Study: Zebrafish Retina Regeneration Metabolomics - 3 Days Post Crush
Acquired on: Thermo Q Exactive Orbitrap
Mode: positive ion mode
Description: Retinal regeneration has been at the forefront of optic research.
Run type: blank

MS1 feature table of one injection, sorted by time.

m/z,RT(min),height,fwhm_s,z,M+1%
193.158,0.92,4.6e4,57,-,-
301.075,0.92,3.3e4,7,-,-
71.086,0.92,3.2e4,8,-,-
153.091,0.94,7.2e4,23,-,-
384.346,0.94,4.3e4,38,-,-
237.184,0.94,4.0e4,24,-,-
205.993,0.94,3.6e4,9,-,-
224.149,0.94,3.4e4,18,-,-
218.982,0.95,4.6e4,50,-,-
345.930,0.97,3.6e4,15,-,-
281.842,0.99,3.9e4,7,-,-
123.080,0.99,3.4e4,4,-,-
162.058,0.99,3.0e4,9,-,-
217.101,1.01,3.2e4,10,-,-
272.185,1.01,3.1e4,10,-,-
399.250,1.02,4.2e4,21,-,-
190.987,1.02,3.7e4,24,-,-
115.131,1.02,3.2e4,12,-,-
255.003,1.02,3.0e4,6,-,-
392.227,1.04,4.0e4,17,-,-
277.077,1.04,3.5e4,17,-,-
128.071,1.06,3.9e4,21,-,-
187.133,1.06,3.8e4,32,-,-
214.252,1.06,3.7e4,6,-,-
269.247,1.06,3.6e4,18,-,-
214.180,1.06,3.1e4,9,-,-
215.990,1.09,7.8e4,24,-,-
153.091,1.09,7.5e4,9,-,-
308.861,1.09,4.5e4,50,-,-
116.972,1.09,4.2e4,70,-,-
478.865,1.11,3.8e4,12,-,-
71.086,1.11,3.4e4,10,-,-
257.004,1.13,4.8e4,32,-,-
253.216,1.13,3.5e4,6,-,-
139.048,1.15,7.6e4,27,-,-
442.399,1.15,4.2e4,47,-,-
153.138,1.16,4.3e4,19,-,-
156.113,1.16,3.9e4,21,-,-
283.839,1.16,3.7e4,21,-,-
113.096,1.16,3.4e4,35,-,-
154.086,1.16,3.4e4,9,-,-
123.080,1.16,3.1e4,14,-,-
164.967,1.18,4.6e4,4,-,-
282.949,1.18,4.2e4,8,-,-
281.842,1.18,4.2e4,21,-,-
207.174,1.20,4.6e4,248,-,-
308.279,1.20,4.4e4,304,-,-
193.131,1.20,3.9e4,12,-,-
162.112,1.20,3.8e4,43,-,-
388.253,1.22,5.1e4,4,-,-
137.107,1.23,7.1e4,26,-,-
107.086,1.23,3.2e4,14,-,-
218.936,1.23,2.9e4,7,-,-
199.133,1.25,4.3e4,65,-,-
96.922,1.25,3.9e4,24,-,-
141.138,1.25,3.4e4,34,-,-
164.128,1.25,3.3e4,5,-,-
225.184,1.27,3.6e4,21,-,-
127.075,1.28,5.0e4,10,-,-
200.183,1.28,4.3e4,7,-,-
103.087,1.28,3.8e4,29,-,-
135.117,1.28,3.5e4,29,-,-
162.058,1.30,3.4e4,7,-,-
145.133,1.32,3.8e4,15,-,-
261.130,1.34,5.4e4,6,-,-
174.988,1.34,4.6e4,119,-,-
227.164,1.34,3.9e4,49,-,-
271.972,1.34,3.6e4,14,-,-
94.065,1.35,4.0e4,41,-,-
97.065,1.35,3.2e4,8,-,-
240.092,1.37,4.3e4,8,-,-
392.227,1.37,3.7e4,23,-,-
209.189,1.37,3.3e4,21,-,-
348.928,1.37,3.2e4,5,-,-
244.000,1.39,4.9e4,160,-,-
249.184,1.39,3.8e4,20,-,-
176.959,1.39,3.4e4,12,-,-
193.107,1.39,3.4e4,9,-,-
247.884,1.39,3.2e4,7,-,-
272.185,1.41,3.8e4,18,-,-
279.272,1.41,3.7e4,13,-,-
221.138,1.41,3.6e4,45,-,-
224.200,1.42,5.3e4,98,-,-
127.074,1.42,4.7e4,13,-,-
382.440,1.42,4.4e4,121,-,-
129.127,1.42,4.1e4,292,-,-
195.138,1.42,4.0e4,17,-,-
151.123,1.42,3.9e4,21,-,-
217.101,1.42,3.8e4,6,-,-
214.252,1.42,3.2e4,8,-,-
237.184,1.44,4.4e4,25,-,-
211.815,1.44,4.1e4,40,-,-
165.091,1.44,4.0e4,44,-,-
154.122,1.44,3.8e4,64,-,-
111.985,1.46,4.1e4,113,-,-
215.990,1.48,6.7e4,5,-,-
194.883,1.48,3.6e4,17,-,-
175.123,1.49,3.9e4,75,-,-
213.148,1.49,3.8e4,32,-,-
262.164,1.49,3.4e4,18,-,-
